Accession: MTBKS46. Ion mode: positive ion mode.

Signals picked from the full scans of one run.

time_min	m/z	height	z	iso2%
5.02	200.000	7.3e5	-	-
5.02	270.022	5.7e5	-	-
5.02	202.001	4.1e5	-	-
5.02	243.107	2.7e5	-	-
5.02	253.974	1.7e5	-	-
5.07	203.000	4.7e5	-	-
5.07	141.958	4.7e5	-	-
5.07	202.016	3.6e5	-	-
5.07	182.985	3.1e5	-	-
5.07	135.945	2.5e5	-	-
5.07	175.977	2.0e5	-	-
5.07	195.912	1.9e5	-	-
5.13	143.959	4.5e5	-	-
5.13	159.969	4.2e5	-	-
5.13	179.000	3.2e5	-	-
5.13	134.987	2.9e5	-	-
5.13	203.059	2.3e5	-	-
5.13	217.016	1.8e5	-	-
5.18	205.016	4.1e5	-	-
5.18	275.164	3.4e5	-	-
5.18	220.042	3.1e5	-	-
5.18	236.951	1.8e5	-	-
5.23	288.032	7.0e5	-	-
5.23	220.003	3.4e5	-	-
5.23	130.979	3.3e5	-	-
5.23	288.910	2.8e5	-	-
5.23	337.056	2.6e5	-	-
5.23	175.018	2.5e5	-	-
5.23	214.090	2.3e5	-	-
5.23	145.034	1.7e5	-	-
5.28	285.154	5.4e5	-	-
5.28	433.331	4.3e5	-	-
5.28	221.047	4.1e5	-	-
5.28	273.980	3.9e5	-	-
5.28	144.958	3.1e5	-	-
5.28	204.016	2.4e5	-	-
5.28	195.044	1.7e5	-	-
5.28	146.063	1.7e5	-	-
5.33	186.058	6.5e5	-	-
5.33	275.164	2.6e5	-	-
5.33	205.075	2.1e5	-	-
5.33	142.979	2.0e5	-	-
5.33	170.066	1.8e5	-	-
5.39	200.000	7.3e5	-	-
5.39	177.992	6.1e5	-	-
5.39	225.091	3.2e5	-	-
5.39	135.945	2.7e5	-	-
5.39	271.964	2.1e5	-	-
5.39	175.018	1.9e5	-	-
5.39	307.190	1.9e5	-	-
5.39	147.982	1.8e5	-	-
5.39	140.996	1.7e5	-	-
5.44	110.020	6.5e5	-	-
5.44	227.016	5.6e5	-	-
5.44	176.984	5.5e5	-	-
5.44	185.066	5.1e5	-	-
5.44	448.350	5.0e5	-	-
5.44	175.977	1.9e5	-	-
5.44	173.026	1.8e5	-	-
5.44	145.035	1.7e5	-	-
5.49	218.022	7.8e5	-	-
5.49	219.027	6.6e5	-	-
5.49	114.984	2.9e5	-	-
5.49	323.923	1.8e5	-	-
5.49	330.079	1.8e5	-	-
5.54	109.013	3.1e5	-	-
5.54	216.045	2.8e5	-	-
5.54	218.025	2.3e5	-	-
5.54	155.995	2.1e5	-	-
5.54	160.974	1.4e5	-	-
5.60	288.032	6.5e5	-	-
5.60	182.985	6.4e5	-	-
5.60	186.981	5.9e5	-	-
5.60	143.959	2.8e5	-	-
5.65	202.001	4.3e5	-	-
5.65	159.969	3.7e5	-	-
5.65	221.047	3.3e5	-	-
5.65	225.091	3.3e5	-	-
5.65	219.019	3.1e5	-	-
5.65	191.036	3.0e5	-	-
5.65	158.011	2.4e5	-	-
5.65	364.962	2.1e5	-	-
5.65	204.017	2.0e5	-	-
5.70	118.943	3.2e5	-	-
5.70	280.097	2.0e5	-	-
5.70	237.091	1.9e5	-	-
5.70	253.974	1.7e5	-	-
5.75	160.989	5.5e5	-	-
5.75	179.000	3.0e5	-	-
5.81	174.034	7.2e5	-	-
5.81	227.016	5.9e5	-	-
5.81	203.085	5.1e5	-	-
5.81	303.010	3.8e5	-	-
5.81	293.175	3.1e5	-	-
5.81	189.079	2.9e5	-	-
5.81	170.066	2.8e5	-	-
5.81	222.043	2.5e5	-	-
5.81	337.975	2.1e5	-	-
5.81	262.050	2.1e5	-	-
5.86	200.000	5.1e5	-	-
5.86	172.018	3.9e5	-	-
5.86	202.028	2.7e5	-	-
5.86	323.963	2.6e5	-	-
5.91	255.969	7.9e5	-	-
5.91	202.028	4.6e5	-	-
5.91	254.007	4.1e5	-	-
5.91	224.023	3.4e5	-	-
5.91	410.123	3.2e5	-	-
5.91	224.029	2.8e5	-	-
5.91	155.995	2.4e5	-	-
5.91	271.964	1.9e5	-	-
5.91	209.546	1.9e5	-	-
5.96	251.052	7.2e5	-	-
5.96	225.527	2.8e5	-	-
5.96	197.566	2.3e5	-	-
5.96	216.045	2.0e5	-	-
6.01	205.096	6.7e5	-	-
6.01	418.086	6.0e5	-	-
6.01	373.015	5.3e5	-	-
6.01	448.043	5.3e5	-	-
6.01	208.552	4.4e5	-	-
6.01	221.092	1.8e5	-	-
6.07	145.561	5.9e5	-	-
6.07	225.527	5.4e5	-	-
6.07	403.049	5.3e5	-	-
6.07	450.048	3.6e5	-	-
6.07	192.066	3.4e5	-	-
6.12	216.028	4.4e5	-	-
6.12	225.091	3.0e5	-	-
6.12	295.165	2.4e5	-	-
6.12	208.552	1.6e5	-	-
6.17	189.097	7.1e5	-	-
6.17	205.016	5.2e5	-	-
6.17	203.086	4.4e5	-	-
6.22	288.032	6.6e5	-	-
6.22	200.000	6.3e5	-	-
6.22	270.022	4.7e5	-	-
6.22	288.910	4.4e5	-	-
6.22	113.976	1.8e5	-	-
6.28	143.959	4.0e5	-	-
6.28	202.001	3.3e5	-	-
6.28	135.945	3.2e5	-	-
6.33	174.034	6.2e5	-	-
6.33	285.154	4.9e5	-	-
6.33	159.969	3.8e5	-	-
6.33	225.091	3.6e5	-	-
6.33	379.014	2.6e5	-	-
6.33	140.996	2.5e5	-	-
6.33	280.097	2.2e5	-	-
6.33	204.016	2.2e5	-	-
6.33	184.969	2.1e5	-	-
6.33	323.962	2.1e5	-	-
6.33	203.059	1.4e5	-	-
6.38	160.990	7.2e5	-	-
6.38	110.020	5.6e5	-	-
6.38	253.954	5.1e5	-	-
6.38	219.031	4.0e5	-	-
6.38	275.164	3.5e5	-	-
6.38	177.992	3.5e5	-	-
6.38	216.045	2.6e5	-	-
6.38	211.092	2.4e5	-	-
6.38	312.069	2.3e5	-	-
6.38	159.982	1.7e5	-	-
6.43	288.032	7.2e5	-	-
6.43	218.021	5.5e5	-	-
6.43	216.028	5.2e5	-	-
6.43	143.959	3.3e5	-	-
6.43	219.019	3.2e5	-	-
6.43	220.003	3.1e5	-	-
6.43	179.000	2.7e5	-	-
6.43	145.034	2.4e5	-	-
6.43	188.083	1.9e5	-	-
6.43	101.149	1.8e5	-	-
6.43	161.969	1.7e5	-	-
6.43	197.014	1.7e5	-	-
6.49	182.985	6.5e5	-	-
6.49	221.047	3.3e5	-	-
6.49	191.036	2.7e5	-	-
6.49	288.910	2.5e5	-	-
6.49	130.979	2.4e5	-	-
6.54	189.097	7.0e5	-	-
6.54	176.984	5.3e5	-	-
6.54	270.022	4.4e5	-	-
6.54	169.045	2.2e5	-	-
6.54	193.052	2.0e5	-	-
6.59	305.952	2.8e5	-	-
6.59	237.091	2.1e5	-	-
6.59	175.976	1.9e5	-	-
6.59	252.011	1.6e5	-	-
6.64	182.985	6.0e5	-	-
6.64	145.555	5.6e5	-	-
6.64	185.066	4.6e5	-	-
6.64	227.016	4.5e5	-	-
6.64	175.018	3.4e5	-	-
6.64	146.063	1.4e5	-	-
6.69	110.020	6.2e5	-	-
6.69	186.058	5.4e5	-	-
6.69	134.987	2.7e5	-	-
6.69	145.966	2.2e5	-	-
6.75	219.019	4.7e5	-	-
6.75	216.045	3.5e5	-	-
6.75	179.000	3.0e5	-	-
6.75	214.090	3.0e5	-	-
6.80	236.034	7.2e5	-	-
6.80	177.992	5.7e5	-	-
6.80	270.022	4.5e5	-	-
6.80	175.977	2.9e5	-	-
6.80	157.083	1.9e5	-	-
6.85	200.001	6.3e5	-	-
6.85	159.969	4.8e5	-	-
6.85	145.555	4.1e5	-	-
6.85	322.915	2.1e5	-	-
6.85	193.987	1.8e5	-	-
6.85	217.016	1.7e5	-	-
6.85	150.041	1.6e5	-	-
6.90	145.555	4.8e5	-	-
6.90	189.097	4.5e5	-	-
6.90	298.095	4.1e5	-	-
6.90	285.154	3.4e5	-	-
6.96	134.987	2.5e5	-	-
6.96	135.101	2.1e5	-	-
7.01	158.974	6.1e5	-	-
7.01	271.965	2.1e5	-	-
7.06	398.105	4.3e5	-	-
7.06	157.083	2.6e5	-	-
7.06	203.059	1.9e5	-	-
7.06	197.014	1.8e5	-	-
7.06	178.037	1.5e5	-	-
7.06	139.963	1.4e5	-	-
7.11	186.058	4.7e5	-	-
7.11	188.067	2.9e5	-	-
7.11	146.063	1.5e5	-	-
7.16	202.016	7.9e5	-	-
7.16	145.554	6.7e5	-	-
7.16	225.091	3.8e5	-	-
7.16	185.985	2.4e5	-	-
7.16	184.969	1.9e5	-	-
7.16	222.044	1.8e5	-	-
7.22	200.000	7.8e5	-	-
7.22	186.981	7.7e5	-	-
7.22	238.049	7.6e5	-	-
7.22	227.016	7.5e5	-	-
7.22	347.999	7.4e5	-	-
7.22	253.954	7.4e5	-	-
7.22	219.019	7.0e5	-	-
7.22	216.028	6.6e5	-	-
7.22	160.990	6.5e5	-	-
7.22	203.000	6.0e5	-	-
7.22	176.984	5.7e5	-	-
7.22	273.980	5.4e5	-	-
7.22	189.097	5.4e5	-	-
7.22	262.050	5.2e5	-	-
7.22	219.031	5.2e5	-	-
7.22	172.018	4.9e5	-	-
7.22	275.164	4.9e5	-	-
7.22	323.963	4.5e5	-	-
7.22	285.154	4.4e5	-	-
7.22	202.001	4.0e5	-	-
7.22	109.012	3.7e5	-	-
7.22	220.042	3.7e5	-	-
7.22	221.047	3.1e5	-	-
7.22	337.974	2.8e5	-	-
7.22	175.018	2.6e5	-	-
7.22	307.190	2.6e5	-	-
7.22	312.069	2.4e5	-	-
7.22	130.979	2.4e5	-	-
7.22	204.017	2.4e5	-	-
7.22	195.044	2.3e5	-	-
7.22	155.995	2.2e5	-	-
7.22	199.013	2.1e5	-	-
7.22	143.002	1.7e5	-	-
7.27	144.958	2.8e5	-	-
7.27	222.043	2.2e5	-	-
7.32	197.014	2.4e5	-	-
7.32	169.045	2.1e5	-	-
7.32	1498.039	1.9e5	-	-
7.32	155.995	1.6e5	-	-
7.37	219.027	4.7e5	-	-
7.37	1494.295	1.7e5	-	-
7.43	143.959	3.8e5	-	-
7.43	308.090	2.3e5	-	-
7.43	174.021	2.2e5	-	-
7.43	140.996	1.9e5	-	-
7.43	1491.834	1.7e5	-	-
7.48	251.051	2.8e5	-	-
7.48	158.011	1.8e5	-	-
7.53	202.077	7.6e5	-	-
7.53	340.063	7.2e5	-	-
7.53	179.019	7.1e5	-	-
7.53	219.080	5.7e5	-	-
7.53	185.985	2.8e5	-	-
7.58	251.052	6.7e5	-	-
7.58	275.164	4.1e5	-	-
7.58	188.067	2.6e5	-	-
7.58	220.043	2.3e5	-	-
7.58	1490.741	1.9e5	-	-
7.58	1489.609	1.5e5	-	-
7.58	1495.549	1.4e5	-	-
7.64	270.022	6.8e5	-	-
7.64	186.981	4.7e5	-	-
7.64	312.069	1.9e5	-	-
7.69	174.034	4.8e5	-	-
7.69	219.080	4.4e5	-	-
7.69	114.984	2.7e5	-	-
7.69	175.977	2.2e5	-	-
7.69	1497.335	2.1e5	-	-
7.69	145.034	1.8e5	-	-
7.74	234.019	4.6e5	-	-
7.74	216.045	3.0e5	-	-
7.74	285.154	2.6e5	-	-
7.74	130.979	2.1e5	-	-
7.74	236.951	1.7e5	-	-
7.79	176.984	4.9e5	-	-
7.79	203.086	3.9e5	-	-
7.79	135.101	2.8e5	-	-
7.79	116.049	1.6e5	-	-
7.84	1498.872	1.6e5	-	-
7.90	236.034	7.6e5	-	-
7.90	174.034	5.7e5	-	-
7.90	221.047	2.7e5	-	-
7.90	235.026	2.3e5	-	-
7.90	127.024	2.3e5	-	-
7.90	191.036	2.1e5	-	-
7.90	220.003	2.0e5	-	-
7.95	298.017	7.0e5	-	-
7.95	189.097	4.4e5	-	-
7.95	143.959	3.9e5	-	-
7.95	433.331	3.6e5	-	-
7.95	225.091	3.5e5	-	-
7.95	214.090	1.7e5	-	-
8.00	182.985	3.4e5	-	-
8.00	273.980	2.9e5	-	-
8.00	175.018	2.3e5	-	-
8.00	188.067	1.9e5	-	-
8.00	158.524	1.7e5	-	-
8.05	253.954	4.0e5	-	-
8.05	235.026	2.7e5	-	-
8.05	262.050	2.6e5	-	-
8.05	135.101	2.5e5	-	-
8.11	135.102	3.8e5	-	-
8.11	170.032	2.7e5	-	-
8.11	303.010	1.9e5	-	-
8.16	182.984	6.3e5	-	-
8.16	157.083	5.1e5	-	-
8.16	285.154	3.6e5	-	-
8.16	262.013	2.6e5	-	-
8.16	179.000	2.4e5	-	-
8.16	113.964	2.4e5	-	-
8.16	220.003	2.2e5	-	-
8.16	261.074	1.7e5	-	-
8.21	219.031	3.3e5	-	-
8.21	157.083	2.9e5	-	-
8.21	1498.677	1.7e5	-	-
8.26	186.058	4.9e5	-	-
8.26	347.999	2.6e5	-	-
8.26	379.014	2.2e5	-	-
8.26	203.081	2.1e5	-	-
8.26	237.091	1.8e5	-	-
8.26	189.079	1.7e5	-	-
8.32	298.017	7.1e5	-	-
8.32	216.028	4.0e5	-	-
8.32	159.969	3.6e5	-	-
8.32	116.049	2.2e5	-	-
8.32	169.045	1.7e5	-	-
8.37	177.992	5.0e5	-	-
8.37	172.018	3.7e5	-	-
8.37	134.987	2.6e5	-	-
8.42	186.981	4.6e5	-	-
8.42	175.977	3.4e5	-	-
8.42	337.056	2.1e5	-	-
8.42	155.995	2.0e5	-	-
8.42	127.024	1.9e5	-	-
8.47	182.985	7.4e5	-	-
8.47	219.019	4.5e5	-	-
8.47	216.045	2.2e5	-	-
8.47	188.067	1.6e5	-	-
8.52	270.022	5.3e5	-	-
8.52	159.969	2.8e5	-	-
8.52	288.910	2.5e5	-	-
8.52	220.043	2.4e5	-	-
8.52	202.011	2.1e5	-	-
8.58	203.086	4.0e5	-	-
8.58	188.067	2.7e5	-	-
8.58	179.000	2.4e5	-	-
8.58	168.051	1.6e5	-	-
8.63	187.081	7.1e5	-	-
8.63	448.350	5.9e5	-	-
8.63	243.107	2.2e5	-	-
8.63	140.996	1.5e5	-	-
8.68	189.097	4.4e5	-	-
8.68	185.066	4.2e5	-	-
8.68	145.034	2.1e5	-	-
8.73	234.019	2.6e5	-	-
8.73	175.977	2.6e5	-	-
8.73	154.990	2.2e5	-	-
8.73	156.991	2.1e5	-	-
8.73	175.018	2.0e5	-	-
8.79	203.000	4.1e5	-	-
8.79	155.003	1.5e5	-	-
8.84	219.019	5.2e5	-	-
